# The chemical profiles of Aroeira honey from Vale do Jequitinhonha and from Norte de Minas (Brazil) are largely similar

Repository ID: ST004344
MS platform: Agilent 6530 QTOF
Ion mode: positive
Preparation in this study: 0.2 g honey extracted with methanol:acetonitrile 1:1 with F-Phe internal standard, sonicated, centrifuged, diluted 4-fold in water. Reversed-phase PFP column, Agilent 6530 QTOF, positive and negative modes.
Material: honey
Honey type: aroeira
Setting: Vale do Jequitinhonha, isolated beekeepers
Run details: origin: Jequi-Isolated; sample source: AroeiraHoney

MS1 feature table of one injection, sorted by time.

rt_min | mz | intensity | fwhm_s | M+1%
6.96 | 126.968 | 1.1e3 | 20 | -
6.97 | 112.956 | 1.7e3 | 16 | -
6.97 | 315.159 | 1.3e3 | 9 | -
6.97 | 499.141 | 1.2e3 | 5 | -
6.97 | 179.070 | 1.0e3 | 11 | -
6.98 | 121.030 | 2.2e3 | 8 | -
6.98 | 337.138 | 1.7e3 | 12 | -
6.98 | 162.072 | 1.2e3 | 3 | -
6.98 | 250.106 | 1.0e3 | 2 | -
6.98 | 175.919 | 9.9e2 | 23 | -
6.99 | 146.061 | 3.5e3 | 5 | -
6.99 | 236.132 | 1.2e3 | 5 | -
7.00 | 282.137 | 1.1e3 | 6 | -
7.00 | 114.952 | 9.9e2 | 8 | -
7.01 | 303.146 | 1.0e3 | 9 | -
7.02 | 243.122 | 1.0e3 | 4 | -
7.03 | 297.240 | 1.9e3 | 44 | -
7.03 | 236.127 | 1.4e3 | 4 | -
7.03 | 116.071 | 1.1e3 | 4 | -
7.03 | 227.126 | 1.7e3 | 4 | -
7.04 | 329.172 | 1.6e3 | 14 | -
7.05 | 258.124 | 2.1e3 | 4 | -
7.05 | 315.154 | 1.0e3 | 9 | -
7.06 | 317.115 | 1.4e3 | 4 | -
7.06 | 252.124 | 1.3e3 | 4 | -
7.06 | 140.960 | 1.3e3 | 5 | -
7.06 | 301.193 | 1.2e3 | 7 | -
7.06 | 137.965 | 1.1e3 | 14 | -
7.06 | 201.123 | 1.0e3 | 16 | -
7.07 | 121.029 | 2.5e3 | 21 | -
7.07 | 206.118 | 1.7e3 | 10 | -
7.07 | 136.077 | 1.1e3 | 5 | -
7.08 | 116.930 | 1.4e3 | 11 | -
7.08 | 126.948 | 1.3e3 | 16 | -
7.08 | 144.982 | 1.0e3 | 8 | -
7.08 | 333.103 | 1.4e3 | 11 | -
7.09 | 121.081 | 1.0e3 | 5 | -
7.10 | 161.062 | 1.3e3 | 15 | -
7.10 | 166.959 | 1.2e3 | 12 | -
7.10 | 243.940 | 9.7e2 | 7 | -
7.10 | 109.101 | 9.5e2 | 31 | -
7.11 | 329.145 | 2.1e3 | 5 | -
7.11 | 280.117 | 1.1e3 | 4 | -
7.11 | 234.149 | 1.1e3 | 18 | -
7.11 | 136.072 | 1.0e3 | 10 | -
7.11 | 250.087 | 9.5e2 | 11 | -
7.12 | 151.088 | 2.3e3 | 5 | -
7.12 | 141.959 | 2.1e3 | 4 | -
7.12 | 134.060 | 1.7e3 | 6 | -
7.12 | 224.093 | 9.9e2 | 10 | -
7.13 | 133.927 | 2.3e3 | 11 | -
7.13 | 170.998 | 1.3e3 | 17 | -
7.13 | 268.141 | 9.7e2 | 6 | -
7.14 | 107.049 | 3.5e3 | 5 | -
7.14 | 309.095 | 3.1e3 | 4 | -
7.14 | 512.373 | 1.6e3 | 5 | -
7.15 | 100.933 | 1.9e3 | 67 | -
7.15 | 446.202 | 1.5e3 | 12 | -
7.15 | 382.145 | 1.0e3 | 9 | -
7.16 | 331.130 | 4.2e3 | 4 | -
7.16 | 349.140 | 3.2e3 | 4 | 34
7.16 | 333.108 | 1.5e3 | 7 | -
7.16 | 529.150 | 1.3e3 | 5 | -
7.16 | 124.963 | 1.1e3 | 15 | -
7.17 | 276.123 | 2.5e3 | 4 | -
7.17 | 111.044 | 1.2e3 | 11 | -
7.17 | 145.077 | 1.1e3 | 4 | -
7.17 | 187.151 | 9.9e2 | 8 | -
7.19 | 299.113 | 1.9e3 | 6 | -
7.19 | 123.099 | 1.3e3 | 9 | -
7.19 | 283.069 | 1.0e3 | 4 | -
7.19 | 140.956 | 1.4e3 | 15 | -
7.19 | 445.796 | 1.1e3 | 11 | -
7.21 | 391.185 | 1.0e3 | 4 | -
7.22 | 146.060 | 1.6e3 | 11 | -
7.22 | 243.121 | 1.2e3 | 8 | -
7.23 | 268.145 | 1.4e3 | 15 | -
7.23 | 116.933 | 1.1e3 | 6 | -
7.23 | 122.055 | 1.1e3 | 4 | -
7.23 | 271.114 | 9.6e2 | 5 | -
7.24 | 244.944 | 1.5e3 | 5 | -
7.24 | 134.097 | 1.2e3 | 15 | -
7.24 | 243.116 | 1.1e3 | 5 | -
7.24 | 301.194 | 1.1e3 | 6 | -
7.24 | 173.106 | 2.3e3 | 5 | -
7.24 | 192.101 | 1.7e3 | 8 | -
7.24 | 266.187 | 1.7e3 | 4 | -
7.24 | 169.121 | 1.5e3 | 5 | -
7.24 | 238.106 | 1.4e3 | 6 | -
7.25 | 289.096 | 2.0e3 | 4 | -
7.25 | 123.117 | 2.0e3 | 11 | -
7.25 | 329.169 | 1.6e3 | 7 | -
7.25 | 132.044 | 1.1e3 | 11 | -
7.26 | 185.111 | 1.5e3 | 25 | -
7.26 | 211.151 | 1.1e3 | 4 | -
7.26 | 116.930 | 9.6e2 | 3 | -
7.27 | 148.076 | 3.9e3 | 4 | -
7.27 | 328.142 | 1.5e3 | 3 | -
7.27 | 265.024 | 1.5e3 | 33 | -
7.27 | 248.127 | 1.3e3 | 4 | -
